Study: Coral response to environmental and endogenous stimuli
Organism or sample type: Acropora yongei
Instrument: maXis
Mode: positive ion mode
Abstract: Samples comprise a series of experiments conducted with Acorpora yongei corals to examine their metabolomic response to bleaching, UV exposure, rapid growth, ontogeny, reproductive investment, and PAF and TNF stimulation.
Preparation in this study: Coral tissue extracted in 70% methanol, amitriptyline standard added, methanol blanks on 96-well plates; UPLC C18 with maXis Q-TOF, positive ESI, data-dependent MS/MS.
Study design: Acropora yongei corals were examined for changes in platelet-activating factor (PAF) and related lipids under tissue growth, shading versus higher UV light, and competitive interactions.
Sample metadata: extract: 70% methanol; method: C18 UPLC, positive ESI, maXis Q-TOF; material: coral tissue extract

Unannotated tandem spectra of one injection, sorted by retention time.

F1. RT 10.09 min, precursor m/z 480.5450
strong (>30%): 480.5505
medium (5-30%): 80.9548 119.0077 119.1380 158.9683 192.1096 209.9497 221.1954 267.2676 268.2967 270.3216 295.1454 343.1321 385.1351 388.3640 397.2900 415.2719 454.0905 462.2651 462.4705 477.3449 478.5137
weak (<5%): 205.0448 235.1301 256.2596 256.3041 263.8752 291.1655 409.2995 450.2649 476.1717

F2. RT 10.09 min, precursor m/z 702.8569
strong (>30%): 226.9530 294.9395
medium (5-30%): 123.1222 158.9658 200.9475 227.9532 253.1406 265.1408 274.1469 278.2149 288.9082 297.0014 311.9287 345.1367 348.8699 362.9287 363.3012 378.9115 385.1703 403.1505 408.3981 413.3113 418.3761 419.0358 420.3876 422.8821 423.8977 430.9059 446.8971 462.8857 473.3834 503.3164 503.8791 504.8535 655.4573 678.7776

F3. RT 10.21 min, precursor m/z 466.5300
strong (>30%): 466.5327
medium (5-30%): 129.9923 158.9620 167.0602 175.1452 175.9442 175.9653 189.0512 191.9325 197.9817 200.8624 242.2829 253.0861 255.1228 267.0685 270.3077 271.3165 280.8528 287.1242 385.8062 397.2969 401.2257 464.3071 464.5087
weak (<5%): 282.2820

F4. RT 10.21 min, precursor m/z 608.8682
strong (>30%): 200.9533
medium (5-30%): 129.9901 140.1475 150.1264 155.9735 158.9656 175.0056 201.9526 202.9663 216.9239 226.9498 238.9134 249.1503 261.8740 268.9418 283.1922 326.1709 331.9542 335.3130 336.0276 336.9283 337.7298 347.2168 349.2594 376.2152 388.1198 409.1494 413.2940 460.8316 471.3638 472.3132 480.8633 539.4497 543.3812 543.4276 606.4305

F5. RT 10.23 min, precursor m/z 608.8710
strong (>30%): 200.9531
medium (5-30%): 107.0093 123.0422 129.9853 134.9996 158.9676 192.0233 202.9972 226.9501 234.9339 262.1506 268.9512 270.9805 287.1237 310.9230 318.8972 336.9371 337.9341 360.8760 369.2412 382.1866 385.1725 442.7064 471.3312 475.4187 514.8857 515.8978 523.2648 531.2526 547.4843 588.6155 605.5085 606.0522 606.4541 606.8953 607.3317

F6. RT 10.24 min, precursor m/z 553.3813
strong (>30%): 313.1821
medium (5-30%): 96.0872 106.9538 113.0587 115.9721 135.1152 147.0042 151.0273 158.9601 179.1818 216.9189 226.9495 227.0908 250.2538 263.2028 265.9569 269.1307 279.2205 282.0810 293.1065 310.9265 314.1827 315.1836 321.2435 331.2579 343.1564 364.3435 419.7798 436.2065 483.3473 487.3431 487.4090 550.6260 551.3552 551.6226 553.3870

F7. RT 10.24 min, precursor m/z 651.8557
strong (>30%): 226.9515 243.9413
medium (5-30%): 125.0058 135.0042 158.9615 167.0676 174.9501 176.9749 193.0837 193.1224 200.9552 233.1437 281.1347 294.9467 306.2106 308.8910 310.9440 311.9307 320.8691 321.2079 323.1404 353.9009 367.2057 378.3329 379.9294 389.2885 394.3030 399.2145 401.3048 424.7732 443.3808 505.3881 526.3102 581.3905 649.3649 649.9077

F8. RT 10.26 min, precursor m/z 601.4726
strong (>30%): 601.4763
medium (5-30%): 128.9552 134.9998 137.0563 150.1288 158.9616 175.9540 181.1240 200.9546 209.1194 216.9203 221.1060 226.9516 232.9131 241.0560 243.1400 244.9843 259.9292 298.9139 301.2168 318.2228 319.2190 320.2156 321.2330 329.9629 375.2701 385.1692 407.2716 447.3377 501.5173 541.4529 566.8240 583.4709 595.4245 598.4002 599.3904

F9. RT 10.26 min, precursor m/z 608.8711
strong (>30%): 134.9998 200.9528
medium (5-30%): 158.9754 199.0051 216.9121 218.2008 226.9456 237.1325 265.9638 268.9418 270.9428 270.9761 309.2308 319.2211 320.8303 336.9202 378.9027 393.2926 402.1869 433.2859 448.1420 456.3779 459.3204 462.3579 463.3213 469.3422 471.3362 493.3371 497.3012 505.3083 517.3279 522.3873 539.3480 548.3702 605.4213 606.3521

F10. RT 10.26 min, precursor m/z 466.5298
strong (>30%): 466.5316
medium (5-30%): 126.8956 135.0043 151.1498 179.0969 189.0238 191.1090 193.0867 226.9532 242.2966 261.1402 270.3143 295.1479 323.2410 329.1500 329.1753 332.0521 381.2112 392.3105 461.1306 463.2956 464.3028 464.4958 464.5301
weak (<5%): 200.9470 232.0574

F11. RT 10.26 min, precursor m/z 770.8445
strong (>30%): 184.0771 226.9521 362.9284
medium (5-30%): 150.1263 158.9635 175.0372 216.9239 227.9564 232.8766 265.9638 294.9407 304.9864 305.2159 324.1576 336.9295 338.9634 359.8905 360.8160 363.1750 363.9377 364.9179 364.9559 373.0835 430.7502 430.9146 433.8578 436.9515 499.9319 568.7493 568.8063 584.4857 639.4287 641.8617 681.6669 766.9515 768.8486

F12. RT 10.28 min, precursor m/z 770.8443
strong (>30%): 184.0741 226.9503 294.9377 362.9262
medium (5-30%): 152.0736 158.9624 196.9888 216.9209 243.9319 258.9611 259.2333 260.9408 270.9756 277.1131 284.9733 294.9644 300.8887 363.9338 364.9296 366.9050 388.8532 403.2931 407.2795 413.9253 416.8660 421.9401 430.9140 498.9103 545.4799 550.7634 570.8537 601.4648 611.8677 642.8704 763.5160 766.9954

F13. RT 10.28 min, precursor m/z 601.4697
strong (>30%): 158.9630 226.9499 601.4719
medium (5-30%): 107.9669 124.9237 137.1308 174.9635 200.9482 209.0791 219.0953 269.0788 270.9723 275.2181 294.2050 301.1684 321.2346 329.9484 336.9182 338.9377 343.2232 359.1169 364.9292 394.2363 399.2070 420.8330 524.8143 545.4008 549.8018 557.3967 583.4564 598.3270 598.4001 598.4487 598.8821 599.5154 599.5496

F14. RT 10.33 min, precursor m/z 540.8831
strong (>30%): 129.9866 135.0040 200.9545
medium (5-30%): 109.0285 164.9324 201.9571 210.0996 226.9478 229.1206 250.2516 267.0593 269.9551 269.9944 341.1589 342.8924 347.2918 359.0273 365.1393 374.2115 424.8774 455.2318 470.2708 481.4145 522.2158 526.4310 526.5177 538.6027
weak (<5%): 205.0390

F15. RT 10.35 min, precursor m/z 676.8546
strong (>30%): 200.9523 201.9577 226.9511 268.9367 336.9287 338.8209 404.9182 472.8978
medium (5-30%): 158.9630 218.9130 256.9222 270.9861 279.2278 306.9013 325.1620 336.9698 338.9308 338.9638 342.8625 354.8983 362.9214 405.9157 447.3087 470.9609 473.1055 473.8287 495.6034 496.7915 502.8647 514.9277 516.9348 583.8563 596.8295 635.3095 661.4669 673.5460

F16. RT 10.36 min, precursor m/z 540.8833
strong (>30%): 200.9534
medium (5-30%): 135.0075 135.0786 158.9636 184.8934 201.9584 202.9921 203.0346 206.9095 213.0345 226.9563 250.2544 266.9712 271.3233 276.9379 285.1853 293.1822 309.1891 312.8287 320.8592 322.9230 323.1920 339.2203 371.1759 502.4944 503.5254 504.4950 517.4009 539.2917 539.3578
weak (<5%): 130.1740 304.1359 407.1355 467.3443 522.4288 538.5908

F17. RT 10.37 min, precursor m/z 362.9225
strong (>30%): 90.9775 158.9659 344.2269 361.2320
medium (5-30%): 123.0777 133.0805 149.1161 151.0397 226.9496 230.0620 232.0564 240.0498 268.2927 283.0918 308.1085 344.1457 348.1593 361.1677

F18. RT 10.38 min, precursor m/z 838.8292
strong (>30%): 158.9667 226.9520 362.9268
medium (5-30%): 111.1162 200.9583 216.9180 230.9915 239.1226 253.1368 265.9573 292.1061 292.9162 294.9371 310.8357 317.1267 363.9264 364.9331 391.1682 394.2957 413.2778 430.9122 433.8661 439.1633 439.8767 459.3588 480.1174 498.8951 501.0540 564.8122 566.8478 683.6636 715.0713 720.9211 769.5220 797.7888 797.8338

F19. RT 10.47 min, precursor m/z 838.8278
strong (>30%): 226.9500 362.9274 430.9137
medium (5-30%): 135.0045 136.0053 158.9640 227.9568 268.9452 294.9398 311.9386 344.8773 346.1535 349.1815 352.8952 363.9304 381.3047 388.8379 419.2468 427.8477 437.1931 447.8938 456.8715 468.1146 494.5537 498.8934 501.3884 502.4808 511.3840 534.8146 540.8929 563.1725 568.9111 611.4893 734.8115 774.9201 818.7346

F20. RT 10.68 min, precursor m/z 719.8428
strong (>30%): 226.9511
medium (5-30%): 107.9666 158.9649 200.9691 228.9608 242.9250 242.9625 243.9389 244.9737 270.9792 292.9631 293.1359 308.8977 310.9287 311.9306 353.1970 362.9396 404.9084 430.9067 446.8064 446.9452 447.8947 449.2960 467.2222 469.2462 497.3576 502.4703 516.8198 530.8439 599.8893 631.0007 641.5475 657.5446 717.5089 717.5914 718.3087

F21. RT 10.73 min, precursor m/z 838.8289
strong (>30%): 226.9505 362.9276 430.9152 498.8981
medium (5-30%): 158.9630 175.9597 216.9197 224.7785 243.9440 257.9306 270.9753 294.9358 295.8591 336.9269 342.8727 352.8983 363.9273 375.7439 375.9831 412.0725 412.8507 413.2206 420.8774 431.4108 460.1348 469.9367 496.9943 498.9662 500.9135 556.8747 573.8573 598.5211 607.5720 609.9191 614.7995 761.4434

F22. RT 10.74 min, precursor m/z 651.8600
strong (>30%): 226.9535
medium (5-30%): 90.9755 107.9694 147.0960 178.0515 200.9493 242.0795 242.9659 243.9406 252.8737 265.9569 270.9736 286.8473 294.9424 310.9230 311.9292 326.9112 327.1451 348.9168 362.9280 379.8984 381.0358 381.1330 392.8738 393.2250 394.8863 437.1922 441.3047 465.9288 519.3843 530.3815 540.8735 592.5911 604.3779 606.8021 608.4112

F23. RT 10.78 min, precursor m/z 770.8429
strong (>30%): 158.9648 226.9522 294.9398 362.9267 430.9135
medium (5-30%): 129.9900 150.1229 151.1253 161.0118 184.0734 211.0376 216.9180 220.7895 227.9617 242.9259 248.0614 255.1481 265.9670 267.0684 296.9456 335.1781 349.1924 359.9018 364.8798 369.2188 378.3296 387.3712 431.9034 432.9338 447.8934 498.8980 563.4601 634.5164 765.7448 767.4971 768.5891

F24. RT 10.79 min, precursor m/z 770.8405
strong (>30%): 226.9516 362.9303 430.9179
medium (5-30%): 145.0013 150.1340 158.9671 184.0757 227.9617 270.9690 280.1593 294.9373 295.1136 296.9455 303.8994 309.1327 314.9825 352.8960 363.9394 364.9291 367.1680 391.8886 409.2257 420.8752 428.9800 432.9213 472.8798 480.7540 496.0015 515.8983 516.9476 528.9026 609.5315 610.8489 641.8816 748.7024 768.6012

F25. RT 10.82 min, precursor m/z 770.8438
strong (>30%): 226.9524 362.9260
medium (5-30%): 148.9363 158.9661 163.0307 184.0768 192.0455 203.0201 218.9157 292.9536 294.9409 323.1300 342.8657 343.1532 349.1960 352.8912 363.0043 363.9350 365.1725 372.1998 386.2283 429.3346 430.9081 434.8987 436.9306 451.8781 459.3843 545.1220 548.7943 551.8148 565.3040 566.8990 633.4991 667.8743 702.8570 703.5853

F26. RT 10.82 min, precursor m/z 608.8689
strong (>30%): 200.9525
medium (5-30%): 129.9877 135.0030 158.9661 226.9495 236.9884 242.9476 248.8864 255.2244 265.2502 265.9648 268.9422 270.9845 283.2625 295.9485 311.3130 320.8517 325.1616 336.9269 338.9743 363.3001 366.1163 371.1715 378.9119 404.9695 405.1176 430.9195 433.2485 447.9018 470.0020 488.8166 496.7997 556.8048 605.4322 606.5038 607.2686

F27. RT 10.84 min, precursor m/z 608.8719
strong (>30%): 200.9535 226.9511
medium (5-30%): 90.9757 133.9820 135.0011 158.9638 175.9547 197.9761 200.9837 202.9577 216.9059 216.9172 224.2063 242.9414 243.9444 267.1205 268.9437 272.8856 294.1778 294.9428 301.9080 310.9480 327.2320 336.9282 336.9377 337.8395 339.1173 353.2129 356.8163 379.9184 385.1770 434.4093 523.3839 538.2532 606.8177 607.3571

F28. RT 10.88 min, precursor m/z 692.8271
strong (>30%): 216.9241 226.9511 265.9537 285.9347 352.9004 353.9117 362.9293 404.9264 420.8850 485.8857 624.8526 689.4928
medium (5-30%): 158.9677 159.0429 200.9552 281.9341 283.0178 294.1808 294.9528 323.1369 336.9508 348.9131 357.0603 382.2839 417.1501 421.8875 430.9198 477.3257 484.8379 488.7545 488.8839 488.9437 524.8595 557.8916 559.0419 611.4980

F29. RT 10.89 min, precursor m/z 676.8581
strong (>30%): 200.9534 201.9560 336.9283
medium (5-30%): 135.0034 158.9695 226.8809 226.9516 227.9463 260.9115 267.1136 268.9414 270.9802 271.0060 294.9390 309.1429 334.9773 337.9366 345.2425 353.1151 404.9119 434.3464 446.3652 460.8778 476.8647 491.3051 491.8478 494.5571 494.8492 517.2773 539.2963 557.8378 589.4822 599.8753 616.5228 641.9717 673.5274

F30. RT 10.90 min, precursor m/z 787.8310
strong (>30%): 158.9641 226.9508 294.9444 310.9218 378.9155 446.8994
medium (5-30%): 148.9361 200.9557 204.0477 216.9236 229.1437 243.9415 264.1199 292.0104 308.8945 308.9889 309.1324 311.9239 336.9294 337.1882 362.9374 364.8869 379.9140 380.9542 396.8878 423.2201 430.8859 447.9057 515.7712 538.9451 557.8660 583.8836 732.5071 740.4311 756.4924 785.7144
